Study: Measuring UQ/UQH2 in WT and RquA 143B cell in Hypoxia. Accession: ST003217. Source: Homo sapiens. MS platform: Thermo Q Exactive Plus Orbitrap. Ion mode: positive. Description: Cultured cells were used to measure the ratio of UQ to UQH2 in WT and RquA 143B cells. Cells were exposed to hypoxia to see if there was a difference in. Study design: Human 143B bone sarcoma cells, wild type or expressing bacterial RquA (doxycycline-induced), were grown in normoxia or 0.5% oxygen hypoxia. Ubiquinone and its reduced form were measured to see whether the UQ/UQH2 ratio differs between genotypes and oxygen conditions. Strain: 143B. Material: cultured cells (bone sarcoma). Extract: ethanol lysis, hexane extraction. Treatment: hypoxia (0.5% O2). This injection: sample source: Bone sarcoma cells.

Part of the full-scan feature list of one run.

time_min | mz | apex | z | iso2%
5.89 | 602.620 | 5.1e4 | - | -
5.90 | 825.670 | 4.1e4 | - | -
5.90 | 624.611 | 3.8e4 | - | -
5.91 | 864.677 | 1.0e5 | 1 | -
5.91 | 704.578 | 5.7e4 | - | -
5.91 | 602.622 | 5.5e4 | - | -
5.91 | 708.531 | 4.9e4 | 1 | -
5.91 | 861.639 | 4.8e4 | - | -
5.91 | 871.701 | 4.7e4 | 1 | 51
5.91 | 791.555 | 9.7e4 | - | -
5.91 | 602.614 | 4.9e4 | - | -
5.92 | 861.631 | 3.8e4 | - | -
5.92 | 776.623 | 6.3e4 | - | -
5.93 | 880.718 | 5.0e4 | - | -
5.93 | 708.536 | 5.0e4 | - | -
5.95 | 816.637 | 9.2e4 | - | -
5.96 | 776.624 | 6.9e4 | - | -
5.97 | 708.530 | 4.5e4 | - | -
5.97 | 602.621 | 5.2e4 | - | -
5.97 | 826.537 | 4.3e4 | - | -
5.98 | 817.643 | 4.7e4 | - | -
5.98 | 730.555 | 4.3e4 | - | -
5.98 | 892.693 | 4.1e4 | 1 | -
5.98 | 844.685 | 3.8e4 | - | -
6.01 | 602.615 | 4.8e4 | - | -
6.01 | 923.788 | 3.8e4 | - | -
6.02 | 922.784 | 5.3e4 | - | -
6.03 | 816.635 | 8.3e4 | 1 | -
6.04 | 730.547 | 4.1e4 | - | -
6.04 | 861.640 | 4.9e4 | - | -
6.05 | 685.554 | 5.5e4 | - | -
6.05 | 804.573 | 3.8e4 | - | -
6.07 | 816.646 | 7.5e4 | - | -
6.09 | 602.616 | 4.6e4 | - | -
6.10 | 730.554 | 3.8e4 | - | -
6.12 | 825.679 | 4.4e4 | - | -
6.15 | 816.637 | 7.6e4 | - | -
6.15 | 704.566 | 4.5e4 | - | -
6.15 | 728.519 | 6.1e4 | - | -
6.17 | 730.552 | 3.7e4 | - | -
6.18 | 817.650 | 4.2e4 | - | -
6.18 | 640.650 | 5.9e4 | - | -
6.18 | 708.527 | 4.7e4 | - | -
6.18 | 844.679 | 3.8e4 | - | -
6.20 | 861.633 | 4.0e4 | - | -
6.21 | 608.570 | 4.8e4 | - | -
6.21 | 616.642 | 1.5e5 | - | -
6.21 | 606.551 | 3.8e4 | - | -
6.22 | 861.647 | 4.3e4 | - | -
6.22 | 603.527 | 3.9e4 | - | -
6.23 | 848.676 | 6.2e4 | - | -
6.23 | 804.571 | 3.8e4 | - | -
6.23 | 704.561 | 3.7e4 | - | -
6.24 | 846.659 | 4.1e4 | - | -
6.25 | 816.646 | 8.3e4 | - | -
6.25 | 704.571 | 4.4e4 | - | -
6.26 | 861.638 | 4.0e4 | - | -
6.27 | 846.670 | 4.5e4 | - | -
6.27 | 605.616 | 3.9e4 | - | -
6.27 | 862.638 | 5.2e4 | - | -
6.28 | 687.567 | 5.5e4 | - | -
6.28 | 741.554 | 4.6e4 | - | -
6.28 | 616.631 | 8.3e4 | - | -
6.29 | 916.753 | 7.3e4 | 1 | -
6.29 | 704.563 | 3.8e4 | - | -
6.29 | 730.556 | 3.7e4 | - | -
6.30 | 776.641 | 6.2e4 | - | -
6.31 | 602.622 | 4.9e4 | - | -
6.31 | 861.633 | 4.0e4 | - | -
6.31 | 700.517 | 6.0e4 | 1 | -
6.32 | 816.633 | 7.0e4 | - | -
6.32 | 776.624 | 5.6e4 | - | -
6.34 | 816.640 | 7.3e4 | - | -
6.34 | 640.632 | 6.1e4 | - | -
6.34 | 865.688 | 4.3e4 | - | -
6.34 | 861.644 | 4.2e4 | - | -
6.40 | 816.634 | 7.5e4 | - | -
6.40 | 776.638 | 5.9e4 | - | -
6.40 | 602.621 | 5.7e4 | - | -
6.40 | 704.576 | 3.9e4 | - | -
6.41 | 776.626 | 5.8e4 | - | -
6.41 | 862.635 | 4.4e4 | - | -
6.42 | 816.648 | 7.2e4 | - | -
6.42 | 624.608 | 5.1e4 | - | -
6.42 | 704.568 | 3.7e4 | - | -
6.45 | 776.636 | 5.7e4 | 1 | -
6.45 | 708.525 | 4.3e4 | - | -
6.45 | 776.624 | 5.7e4 | 1 | -
6.45 | 846.671 | 5.1e4 | - | -
6.45 | 799.634 | 4.3e4 | - | -
6.46 | 847.679 | 3.9e4 | - | -
6.47 | 799.656 | 5.0e4 | - | -
6.50 | 608.571 | 4.1e4 | - | -
6.51 | 776.629 | 6.1e4 | - | -
6.51 | 816.632 | 6.8e4 | - | -
6.51 | 879.626 | 4.2e4 | 1 | -
6.53 | 658.651 | 5.0e4 | - | -
6.53 | 708.522 | 4.8e4 | - | -
6.53 | 603.530 | 4.4e4 | - | -
6.56 | 849.670 | 4.9e4 | - | -
6.58 | 870.693 | 4.8e4 | - | -
6.58 | 879.639 | 4.5e4 | - | -
6.58 | 869.697 | 3.7e4 | - | -
6.58 | 874.799 | 3.7e4 | 1 | -
6.58 | 853.723 | 6.6e4 | 1 | -
6.59 | 847.679 | 4.0e4 | - | -
6.60 | 849.694 | 4.7e4 | - | -
6.60 | 848.649 | 4.0e4 | - | -
6.62 | 837.239 | 4.3e4 | - | -
6.62 | 667.642 | 3.9e4 | - | -
6.63 | 827.708 | 6.7e4 | 1 | 26
6.63 | 879.626 | 5.9e4 | - | -
6.63 | 816.645 | 5.7e4 | - | -
6.63 | 836.240 | 1.0e5 | - | -
6.65 | 843.694 | 3.8e4 | - | -
6.65 | 603.533 | 3.7e4 | - | -
6.66 | 776.636 | 4.5e4 | - | -
6.66 | 666.637 | 7.8e4 | - | -
6.66 | 848.664 | 4.4e4 | - | -
6.67 | 846.675 | 5.6e4 | - | -
6.67 | 799.656 | 4.0e4 | - | -
6.67 | 849.690 | 4.8e4 | - | -
6.68 | 816.636 | 5.3e4 | - | -
6.68 | 668.620 | 6.6e4 | - | -
6.69 | 848.676 | 5.0e4 | - | -
6.70 | 776.627 | 4.5e4 | - | -
6.70 | 801.616 | 4.0e4 | - | -
6.70 | 638.607 | 1.2e5 | 1 | -
6.71 | 696.653 | 4.2e4 | - | -
6.71 | 664.618 | 4.6e4 | 1 | -
6.75 | 816.647 | 5.4e4 | - | -
6.76 | 602.622 | 4.8e4 | - | -
6.76 | 640.643 | 6.7e4 | - | -
6.76 | 816.631 | 5.7e4 | - | -
6.76 | 861.639 | 3.7e4 | - | -
6.77 | 776.628 | 5.2e4 | - | -
6.80 | 816.646 | 6.2e4 | - | -
6.82 | 736.565 | 4.4e4 | - | -
6.84 | 776.636 | 5.1e4 | - | -
6.84 | 638.620 | 3.8e4 | - | -
6.84 | 722.509 | 6.4e4 | - | -
6.89 | 638.622 | 4.2e4 | - | -
6.90 | 824.670 | 6.4e4 | - | -
6.91 | 616.642 | 1.5e5 | 1 | -
6.91 | 816.628 | 6.2e4 | - | -
6.91 | 602.623 | 5.4e4 | - | -
6.91 | 849.692 | 5.1e4 | - | -
6.91 | 891.706 | 4.1e4 | - | -
6.95 | 708.522 | 4.7e4 | - | -
7.01 | 616.642 | 1.6e5 | - | -
7.04 | 801.631 | 5.2e4 | - | -
7.06 | 907.775 | 5.9e4 | - | -
7.06 | 776.637 | 4.9e4 | - | -
7.07 | 908.771 | 3.7e4 | - | -
7.07 | 850.675 | 3.9e4 | - | -
7.08 | 881.757 | 1.5e5 | 1 | 20
7.08 | 897.731 | 7.7e4 | 1 | 41
7.09 | 876.809 | 8.3e4 | - | -
7.09 | 776.628 | 5.4e4 | - | -
7.09 | 891.705 | 4.3e4 | - | -
7.09 | 877.827 | 4.0e4 | - | -
7.14 | 617.645 | 5.1e4 | - | -
7.14 | 850.650 | 3.7e4 | - | -
7.14 | 871.710 | 8.9e4 | 1 | 36
7.17 | 855.739 | 1.2e5 | 1 | -
7.17 | 850.812 | 6.9e4 | 1 | -
7.20 | 776.637 | 4.5e4 | - | -
7.23 | 616.642 | 1.1e5 | - | -
7.25 | 618.623 | 4.1e4 | - | -
7.27 | 829.726 | 3.7e4 | 1 | -
7.27 | 845.688 | 5.4e4 | - | -
7.27 | 708.524 | 4.2e4 | - | -
7.28 | 685.435 | 4.0e4 | - | -
7.31 | 776.629 | 5.4e4 | - | -
7.32 | 708.521 | 4.1e4 | - | -
7.33 | 816.641 | 6.9e4 | - | -
7.33 | 776.625 | 5.3e4 | - | -
7.33 | 616.630 | 8.9e4 | - | -
7.35 | 776.627 | 5.9e4 | - | -
7.35 | 617.646 | 4.2e4 | - | -
7.35 | 635.653 | 4.2e4 | - | -
7.35 | 638.618 | 4.1e4 | - | -
7.35 | 605.613 | 4.0e4 | - | -
7.35 | 896.883 | 3.8e4 | - | -
7.35 | 861.640 | 3.7e4 | - | -
7.36 | 708.530 | 4.0e4 | - | -
7.39 | 616.642 | 1.2e5 | - | -
7.40 | 816.627 | 7.0e4 | - | -
7.43 | 816.640 | 6.3e4 | - | -
7.43 | 708.523 | 3.9e4 | - | -
7.44 | 861.632 | 3.9e4 | - | -
7.47 | 708.526 | 3.9e4 | - | -
7.48 | 617.646 | 4.4e4 | - | -
7.56 | 638.616 | 4.1e4 | - | -
7.59 | 816.627 | 6.9e4 | - | -
7.59 | 736.561 | 5.1e4 | - | -
7.63 | 708.529 | 4.5e4 | - | -
7.63 | 776.623 | 6.0e4 | - | -
7.63 | 799.636 | 4.4e4 | - | -
7.65 | 708.524 | 4.0e4 | - | -
7.65 | 896.885 | 3.8e4 | - | -
7.68 | 776.628 | 5.0e4 | - | -
7.68 | 708.530 | 4.1e4 | - | -
7.69 | 910.258 | 5.9e4 | - | -
7.73 | 816.626 | 6.8e4 | - | -
7.74 | 616.642 | 1.2e5 | 1 | -
7.74 | 776.630 | 7.2e4 | - | -
7.74 | 909.788 | 5.1e4 | 1 | -
7.74 | 799.658 | 5.0e4 | - | -
7.74 | 757.555 | 4.7e4 | - | -
7.74 | 826.543 | 4.6e4 | - | -
7.74 | 896.882 | 4.5e4 | - | -
7.74 | 891.706 | 4.1e4 | - | -
7.74 | 861.633 | 3.8e4 | - | -
7.75 | 736.562 | 4.6e4 | - | -
7.82 | 825.676 | 3.8e4 | - | -
7.83 | 799.658 | 4.9e4 | - | -
7.85 | 899.744 | 5.2e4 | 1 | -
7.85 | 708.527 | 4.3e4 | - | -
7.85 | 883.769 | 5.4e4 | - | -
7.87 | 826.542 | 4.7e4 | - | -
7.87 | 861.633 | 3.8e4 | - | -
7.87 | 776.627 | 5.5e4 | - | -
7.88 | 708.530 | 3.8e4 | - | -
7.93 | 816.629 | 7.0e4 | - | -
7.93 | 776.626 | 6.3e4 | - | -
7.95 | 602.625 | 4.8e4 | - | -
7.95 | 708.525 | 4.1e4 | - | -
7.96 | 776.637 | 5.9e4 | - | -
7.96 | 642.659 | 5.1e4 | - | -
7.97 | 861.627 | 4.1e4 | - | -
8.02 | 776.630 | 7.1e4 | - | -
8.02 | 816.627 | 6.9e4 | - | -
8.02 | 722.600 | 6.1e4 | - | -
8.02 | 842.624 | 3.7e4 | - | -
8.08 | 746.840 | 3.8e4 | 1 | -
8.08 | 616.630 | 7.9e4 | - | -
8.12 | 776.636 | 5.9e4 | - | -
8.13 | 732.828 | 7.4e4 | - | -
8.13 | 616.643 | 1.2e5 | - | -
8.13 | 760.862 | 1.1e5 | - | -
8.13 | 891.708 | 4.3e4 | - | -
8.14 | 790.884 | 3.7e4 | 1 | -
8.15 | 776.629 | 6.4e4 | 1 | -
8.15 | 605.549 | 4.7e4 | - | -
8.15 | 733.832 | 4.6e4 | - | -
8.19 | 816.627 | 6.8e4 | - | -
8.22 | 776.639 | 6.0e4 | 1 | -
8.26 | 776.628 | 5.7e4 | 1 | -
8.26 | 861.641 | 3.9e4 | - | -
8.29 | 722.619 | 6.3e4 | 1 | -
8.29 | 708.528 | 3.7e4 | - | -
8.33 | 801.632 | 6.8e4 | - | -
8.33 | 816.625 | 6.6e4 | - | -
8.33 | 722.599 | 5.3e4 | - | -
8.33 | 617.646 | 4.6e4 | - | -
8.35 | 616.631 | 7.1e4 | - | -
8.35 | 816.617 | 6.4e4 | - | -
8.36 | 816.627 | 8.0e4 | - | -
8.36 | 776.637 | 6.6e4 | - | -
8.36 | 803.683 | 4.4e4 | - | -
8.36 | 845.685 | 4.2e4 | - | -
8.36 | 852.706 | 3.7e4 | - | -
8.39 | 861.635 | 3.8e4 | - | -
8.40 | 617.646 | 4.3e4 | - | -
8.43 | 616.643 | 1.1e5 | - | -
8.45 | 776.626 | 5.1e4 | - | -
8.45 | 816.632 | 8.1e4 | - | -
8.45 | 736.562 | 4.6e4 | - | -
8.46 | 776.633 | 5.9e4 | - | -
8.46 | 605.549 | 3.9e4 | - | -
8.47 | 826.547 | 3.7e4 | - | -
8.48 | 776.646 | 5.4e4 | - | -
8.52 | 861.631 | 3.7e4 | - | -
8.53 | 761.864 | 6.8e4 | 1 | -
8.53 | 722.598 | 5.7e4 | - | -
8.53 | 816.623 | 6.4e4 | - | -
8.55 | 722.618 | 6.1e4 | - | -
8.56 | 605.534 | 3.8e4 | - | -
8.58 | 850.687 | 5.4e4 | - | -
8.58 | 816.624 | 6.9e4 | - | -
8.62 | 616.631 | 8.3e4 | - | -
8.62 | 605.550 | 4.5e4 | - | -
8.63 | 722.619 | 6.6e4 | 1 | -
8.67 | 750.515 | 4.3e4 | - | -
8.67 | 605.534 | 4.2e4 | - | -
8.67 | 722.599 | 5.6e4 | - | -
8.67 | 861.630 | 4.0e4 | - | -
8.67 | 605.550 | 3.7e4 | - | -
8.69 | 824.671 | 7.1e4 | - | -
8.69 | 790.885 | 3.9e4 | - | -
8.70 | 722.618 | 5.7e4 | - | -
8.70 | 750.536 | 3.9e4 | - | -
8.71 | 776.639 | 5.6e4 | - | -
8.73 | 722.600 | 5.1e4 | - | -
8.75 | 605.534 | 4.0e4 | - | -
8.76 | 750.516 | 4.1e4 | - | -
8.76 | 850.681 | 4.3e4 | - | -
8.76 | 776.632 | 6.4e4 | - | -
8.76 | 722.598 | 5.5e4 | - | -
8.78 | 722.620 | 5.6e4 | - | -
8.78 | 790.886 | 4.0e4 | - | -
8.79 | 616.644 | 1.1e5 | - | -
8.79 | 801.631 | 6.3e4 | - | -
8.79 | 757.554 | 4.1e4 | - | -
8.79 | 605.551 | 4.1e4 | - | -
8.80 | 736.563 | 4.3e4 | - | -
8.81 | 605.536 | 4.0e4 | - | -
8.85 | 776.627 | 5.7e4 | - | -
8.87 | 605.550 | 4.2e4 | - | -
8.88 | 722.618 | 6.4e4 | 1 | -
8.88 | 799.658 | 6.0e4 | - | -
8.88 | 845.686 | 3.9e4 | - | -
8.88 | 722.599 | 5.5e4 | - | -
8.89 | 816.625 | 8.4e4 | - | -
8.90 | 774.879 | 4.0e4 | - | -
8.94 | 722.599 | 5.9e4 | - | -
8.95 | 694.569 | 3.8e4 | - | -
8.97 | 664.459 | 3.9e4 | - | -
8.98 | 722.618 | 6.6e4 | 1 | -
8.98 | 722.599 | 5.6e4 | - | -
8.98 | 616.644 | 1.1e5 | - | -
8.98 | 789.895 | 1.1e5 | - | -
8.98 | 816.623 | 8.5e4 | - | -
8.98 | 629.641 | 7.2e4 | - | -
8.98 | 776.638 | 6.1e4 | - | -
8.98 | 849.692 | 5.2e4 | - | -
8.98 | 861.630 | 4.2e4 | - | -
8.98 | 605.551 | 4.1e4 | - | -
8.98 | 708.530 | 3.7e4 | - | -
9.00 | 788.891 | 1.7e5 | - | -
9.01 | 602.625 | 4.6e4 | - | -
9.01 | 826.543 | 4.5e4 | 1 | -
9.02 | 816.607 | 7.2e4 | - | -
9.02 | 799.658 | 5.6e4 | - | -
9.02 | 605.550 | 3.9e4 | - | -
9.05 | 826.545 | 4.5e4 | - | -
9.06 | 816.624 | 7.3e4 | - | -
9.06 | 605.535 | 4.6e4 | - | -
9.12 | 816.603 | 7.3e4 | - | -
9.13 | 605.535 | 4.2e4 | - | -
9.13 | 617.646 | 3.7e4 | - | -
9.14 | 861.626 | 4.0e4 | - | -
9.16 | 803.686 | 4.4e4 | - | -
9.16 | 616.630 | 7.1e4 | - | -
9.16 | 816.613 | 8.0e4 | 1 | -
9.17 | 616.645 | 9.2e4 | - | -
9.17 | 816.628 | 8.8e4 | 1 | -
9.17 | 605.535 | 4.5e4 | - | -
9.17 | 845.687 | 3.8e4 | - | -
9.17 | 736.562 | 4.4e4 | - | -
9.19 | 605.549 | 3.8e4 | - | -
9.19 | 816.601 | 7.5e4 | - | -
9.19 | 776.632 | 6.1e4 | - | -
9.21 | 816.622 | 7.7e4 | - | -
9.21 | 749.532 | 1.7e5 | - | -
9.22 | 749.512 | 1.7e5 | - | -
9.24 | 776.639 | 5.9e4 | - | -
9.25 | 605.535 | 4.2e4 | - | -
9.27 | 736.566 | 4.2e4 | - | -
9.29 | 849.690 | 4.0e4 | - | -
9.30 | 776.641 | 5.4e4 | - | -
9.30 | 816.619 | 7.5e4 | - | -
9.35 | 605.535 | 4.0e4 | - | -
9.35 | 736.559 | 4.2e4 | - | -
9.37 | 776.626 | 6.1e4 | 1 | -
9.37 | 861.626 | 3.8e4 | - | -
9.37 | 849.695 | 4.0e4 | - | -
9.37 | 980.278 | 4.2e4 | - | -
9.37 | 605.551 | 3.7e4 | - | -
9.38 | 982.275 | 3.8e4 | - | -
9.40 | 981.278 | 3.9e4 | - | -
9.42 | 605.535 | 4.2e4 | - | -
9.44 | 799.658 | 5.4e4 | - | -
9.44 | 825.653 | 3.7e4 | - | -
9.45 | 642.659 | 3.8e4 | - | -
9.46 | 776.642 | 5.6e4 | - | -
9.48 | 788.900 | 5.0e4 | - | -
9.48 | 605.551 | 3.8e4 | - | -
9.52 | 788.899 | 4.7e4 | - | -
9.53 | 849.702 | 3.7e4 | - | -
9.54 | 803.686 | 3.7e4 | - | -
9.54 | 788.882 | 5.2e4 | - | -
9.56 | 605.536 | 4.8e4 | - | -
9.57 | 817.600 | 3.8e4 | - | -
9.57 | 849.699 | 4.1e4 | - | -
9.58 | 611.602 | 4.4e4 | - | -
9.58 | 602.625 | 3.9e4 | - | -
9.58 | 776.627 | 5.5e4 | - | -
9.59 | 817.599 | 4.0e4 | - | -
9.60 | 788.900 | 4.4e4 | - | -
9.60 | 615.623 | 9.2e4 | - | -
9.64 | 605.551 | 3.7e4 | - | -
9.64 | 642.658 | 4.2e4 | - | -
9.66 | 616.645 | 7.8e4 | - | -
9.67 | 788.901 | 4.7e4 | - | -
9.69 | 770.491 | 6.0e4 | 1 | -
9.70 | 826.544 | 5.4e4 | - | -
9.70 | 856.580 | 1.7e5 | 1 | -
9.70 | 715.542 | 7.3e4 | - | -
